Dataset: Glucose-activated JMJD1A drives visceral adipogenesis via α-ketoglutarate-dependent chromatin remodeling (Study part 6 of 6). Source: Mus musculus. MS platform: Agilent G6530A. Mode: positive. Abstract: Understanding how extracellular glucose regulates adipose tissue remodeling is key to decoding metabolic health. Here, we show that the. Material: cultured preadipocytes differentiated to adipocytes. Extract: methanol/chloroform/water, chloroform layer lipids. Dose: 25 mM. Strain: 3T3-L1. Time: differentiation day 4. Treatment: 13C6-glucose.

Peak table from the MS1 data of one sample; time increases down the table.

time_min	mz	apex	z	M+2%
2.47	139.121	2.7e2	-	-
2.49	205.145	5.0e2	-	-
2.49	111.087	3.0e2	-	-
2.50	185.153	2.6e2	-	-
2.51	219.175	2.4e2	-	-
2.53	191.163	2.2e2	-	-
2.54	163.133	2.9e2	-	-
2.54	183.090	2.7e2	-	-
2.54	436.344	2.6e2	-	-
2.54	105.963	2.3e2	-	-
2.55	401.291	3.4e2	-	-
2.55	413.265	2.8e2	-	-
2.55	854.056	2.4e2	1	-
2.57	187.134	3.5e2	-	-
2.57	387.272	3.5e2	-	-
2.62	153.091	2.2e2	-	-
2.64	163.076	4.2e2	-	-
2.65	207.157	3.8e2	-	-
2.65	280.164	2.7e2	-	-
2.66	269.213	4.4e2	-	-
2.66	413.265	3.1e2	-	-
2.68	241.215	3.2e2	-	-
2.68	205.141	2.9e2	-	-
2.68	253.184	2.2e2	-	-
2.69	312.324	6.7e2	-	-
2.69	101.062	2.6e2	-	-
2.70	225.132	4.8e2	-	-
2.71	155.108	2.6e2	-	-
2.71	141.112	2.2e2	-	-
2.72	169.123	2.2e2	-	-
2.73	607.265	4.8e2	-	-
2.73	187.131	4.6e2	-	-
2.73	226.196	2.4e2	-	-
2.73	185.119	2.3e2	-	-
2.78	133.086	3.5e2	-	-
2.78	273.091	3.0e2	-	-
2.80	207.158	3.9e2	-	-
2.82	296.245	2.2e2	-	-
2.84	168.036	3.7e2	-	-
2.84	196.127	2.7e2	-	-
2.86	207.161	4.3e2	-	-
2.87	130.052	3.0e2	-	-
2.87	134.079	2.5e2	-	-
2.89	237.183	3.3e2	-	-
2.90	226.199	3.8e2	-	-
2.90	296.242	2.5e2	-	-
2.90	261.149	2.3e2	-	-
2.91	313.331	2.2e2	-	-
2.93	219.175	2.3e2	-	-
2.93	239.148	2.2e2	-	-
2.94	312.327	6.4e2	-	-
2.94	187.129	3.9e2	-	-
2.94	272.259	2.3e2	-	-
2.96	177.054	5.4e2	-	-
2.96	365.360	4.9e2	-	-
2.96	107.070	3.0e2	-	-
2.99	339.345	4.6e2	-	-
3.00	101.108	5.7e2	-	-
3.00	209.062	3.6e2	-	-
3.00	129.054	2.4e2	-	-
3.00	205.066	2.3e2	-	-
3.01	193.975	2.8e2	-	-
3.01	111.089	2.3e2	-	-
3.03	241.213	2.6e2	-	-
3.03	148.095	2.2e2	-	-
3.04	362.340	2.5e2	-	-
3.04	183.086	2.2e2	-	-
3.05	207.161	4.8e2	-	-
3.05	280.160	3.7e2	-	-
3.05	101.061	2.5e2	-	-
3.05	205.142	2.3e2	-	-
3.06	269.215	4.7e2	-	-
3.06	134.081	2.3e2	-	-
3.07	239.155	2.3e2	-	-
3.08	158.155	6.8e2	-	-
3.10	124.094	2.8e2	-	-
3.11	123.048	2.4e2	-	-
3.12	406.218	2.2e2	-	-
3.13	249.203	4.5e2	-	-
3.14	109.074	3.1e2	-	-
3.14	165.082	2.4e2	-	-
3.15	339.342	5.3e2	-	-
3.15	125.071	3.1e2	-	-
3.16	311.313	3.4e2	-	-
3.16	168.036	3.0e2	-	-
3.17	127.082	2.4e2	-	-
3.18	193.974	3.2e2	-	-
3.18	436.339	3.2e2	-	-
3.18	122.097	3.0e2	-	-
3.18	169.121	2.2e2	-	-
3.21	595.258	2.8e2	-	-
3.22	365.357	3.3e2	-	-
3.22	153.091	2.3e2	-	-
3.23	183.089	3.1e2	-	-
3.24	167.107	2.2e2	-	-
3.25	109.100	3.2e2	-	-
3.28	296.240	3.3e2	1	-
3.28	127.111	2.5e2	-	-
3.28	107.071	2.3e2	-	-
3.28	148.095	2.2e2	-	-
